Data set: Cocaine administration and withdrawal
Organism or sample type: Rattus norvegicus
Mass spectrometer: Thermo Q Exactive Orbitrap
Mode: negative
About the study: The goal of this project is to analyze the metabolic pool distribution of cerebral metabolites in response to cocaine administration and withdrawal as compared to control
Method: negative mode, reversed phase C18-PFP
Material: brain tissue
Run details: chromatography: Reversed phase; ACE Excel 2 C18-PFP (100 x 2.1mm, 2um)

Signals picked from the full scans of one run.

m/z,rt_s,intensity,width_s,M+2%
786.7,301,5.5e3,3,-
429.3,301,3.1e4,3,-
257.2,301,2.9e4,2,-
239.1,301,2.9e4,2,-
292.1,301,2.3e4,2,-
859.3,301,1.8e4,4,-
453.1,301,1.5e4,2,-
505.0,301,1.5e4,1,-
903.2,301,1.1e4,2,-
217.2,301,1.1e4,2,-
506.3,301,1.1e4,2,-
465.3,301,1.0e4,3,-
960.3,301,9.0e3,1,-
854.7,301,8.6e3,2,-
495.3,301,6.2e3,2,-
553.2,301,6.0e3,10,-
875.3,301,5.9e3,6,-
861.2,301,5.3e3,7,-
975.2,301,5.2e3,3,-
447.2,301,2.6e4,2,-
313.3,301,2.1e4,5,-
943.3,301,1.9e4,2,25
513.0,301,1.9e4,2,-
607.3,301,1.5e4,4,-
995.7,301,1.5e4,2,-
211.2,301,1.4e4,3,-
575.0,301,1.3e4,2,-
532.5,301,1.0e4,2,-
596.7,301,9.8e3,2,-
752.7,301,9.7e3,1,-
998.3,301,7.1e3,3,-
443.3,301,6.4e3,2,-
873.1,301,6.0e3,2,-
215.2,301,6.0e3,3,-
557.2,301,5.6e3,8,-
672.6,301,5.2e3,6,-
629.3,301,5.2e3,2,-
251.2,301,5.2e3,2,-
285.0,302,2.5e4,2,-
868.4,302,1.0e4,5,-
490.5,302,8.9e3,6,-
867.5,302,6.2e3,3,-
914.6,302,6.1e3,4,-
885.1,302,5.9e3,6,-
884.2,302,5.4e3,6,-
227.2,302,4.1e4,2,21
235.2,302,3.9e4,2,-
341.3,302,3.1e4,2,-
299.0,302,2.7e4,2,-
449.2,302,2.2e4,2,-
511.3,302,1.1e4,3,-
980.0,302,8.3e3,5,-
962.3,302,8.0e3,2,-
127.1,302,7.6e3,2,-
864.5,302,6.2e3,2,-
540.2,302,6.0e3,6,-
151.2,302,5.2e3,3,-
608.4,303,7.2e3,6,-
388.4,303,6.7e3,3,-
592.3,303,6.2e3,4,-
619.3,303,5.9e3,4,-
774.9,303,5.2e3,5,-
923.9,303,1.4e4,1,-
938.2,303,8.7e3,5,-
167.0,303,8.0e3,9,-
537.2,303,5.9e3,4,-
393.1,303,5.7e3,6,-
673.3,303,5.4e3,3,-
507.2,303,5.4e3,5,-
293.2,303,4.5e4,7,-
230.2,303,1.9e4,1,-
720.4,303,9.2e3,4,-
436.5,303,8.5e3,2,-
416.3,303,7.3e3,3,-
358.2,303,7.1e3,4,-
560.4,303,7.0e3,2,-
386.3,303,6.9e3,4,-
959.1,303,6.8e3,9,-
428.4,303,5.8e3,6,-
573.3,303,5.5e3,3,-
352.4,303,5.3e3,8,-
353.2,304,1.6e4,3,-
291.2,304,1.6e4,3,-
927.1,304,1.5e4,4,-
459.5,304,1.2e4,5,-
442.4,304,8.0e3,4,-
272.8,304,7.6e3,3,-
883.3,304,7.1e3,6,-
373.2,304,6.8e3,7,-
502.3,304,5.7e3,10,-
194.1,304,3.3e4,2,-
185.0,304,2.1e4,5,-
239.1,304,1.8e4,2,-
184.1,304,1.4e4,87,-
947.6,304,1.4e4,3,-
413.3,304,1.2e4,2,-
999.4,304,9.9e3,4,-
986.4,304,6.3e3,3,-
642.4,304,5.7e3,4,-
719.2,304,5.4e3,8,-
149.1,304,5.2e3,4,-
525.4,305,3.0e4,2,-
462.9,305,2.4e4,1,-
385.3,305,2.4e4,2,-
361.1,305,1.9e4,2,-
524.7,305,1.4e4,1,-
939.7,305,1.4e4,5,-
205.1,305,1.1e4,3,-
419.1,305,8.8e3,4,-
406.3,305,8.5e3,4,-
161.0,305,7.1e3,14,-
528.3,305,6.9e3,4,-
621.3,305,6.3e3,4,-
784.3,305,6.2e3,6,-
873.8,305,5.9e3,6,-
631.4,305,5.9e3,7,-
819.2,305,5.6e3,4,-
548.4,305,5.5e3,3,-
517.2,305,1.5e4,2,-
698.1,305,8.7e3,3,-
334.5,305,8.1e3,7,-
326.4,305,7.5e3,5,-
931.6,305,7.1e3,4,-
228.7,305,6.2e3,4,-
473.3,305,6.2e3,9,-
994.4,305,5.6e3,5,-
516.5,305,5.5e3,2,-
348.4,305,5.4e3,7,-
842.2,305,5.3e3,8,-
593.2,305,5.2e3,6,-
209.2,306,3.1e4,2,-
479.3,306,9.6e3,2,-
412.3,306,8.9e3,2,-
886.4,306,7.5e3,1,-
633.4,306,6.7e3,8,-
884.7,306,6.4e3,3,-
498.4,306,2.6e4,3,-
265.3,306,2.4e4,2,-
382.2,306,1.8e4,2,-
834.3,306,1.3e4,6,-
926.3,306,1.2e4,7,-
865.4,306,1.2e4,4,-
977.0,306,1.1e4,2,-
245.2,306,1.1e4,2,-
264.4,306,9.8e3,8,-
860.2,306,8.0e3,8,-
908.2,306,6.4e3,6,-
500.4,306,5.8e3,9,-
430.3,307,1.5e4,2,-
983.3,307,1.4e4,3,-
294.3,307,1.3e4,3,-
866.0,307,1.1e4,3,-
609.2,307,1.1e4,2,-
892.5,307,1.0e4,5,-
938.9,307,1.0e4,7,-
349.2,307,9.9e3,3,-
839.3,307,9.2e3,2,-
368.3,307,7.4e3,4,-
434.4,307,5.7e3,7,-
836.1,307,5.5e3,7,-
411.2,307,5.3e3,9,-
586.4,307,5.3e3,4,-
301.1,307,2.4e4,2,-
700.7,307,1.2e4,4,-
705.3,307,1.1e4,3,-
432.2,307,9.7e3,3,-
973.8,307,9.3e3,1,-
611.4,307,8.0e3,3,-
779.2,307,5.7e3,3,-
897.3,307,5.6e3,2,-
329.3,307,3.1e4,2,-
233.2,307,1.5e4,2,-
703.2,307,1.5e4,4,-
952.2,307,9.2e3,3,-
825.5,307,8.5e3,6,-
450.5,307,7.8e3,6,-
460.4,307,7.0e3,8,-
725.1,307,6.3e3,2,-
559.3,307,5.6e3,8,-
337.3,308,1.7e4,3,-
229.1,308,1.7e4,3,-
288.1,308,1.4e4,2,-
612.4,308,1.1e4,2,-
698.5,308,1.1e4,6,-
688.6,308,8.3e3,6,-
955.9,308,7.9e3,2,-
362.2,308,6.6e3,3,-
418.2,308,6.2e3,9,-
351.2,308,5.8e3,9,-
598.3,308,5.8e3,2,-
674.9,308,5.6e3,5,-
536.4,308,5.6e3,7,-
290.2,308,3.3e4,2,-
679.1,308,2.7e4,3,-
740.6,308,1.9e4,2,-
882.4,308,1.1e4,3,-
409.4,308,1.0e4,4,-
236.2,308,7.9e3,1,-
722.6,308,6.0e3,10,-
384.3,308,5.7e3,3,-
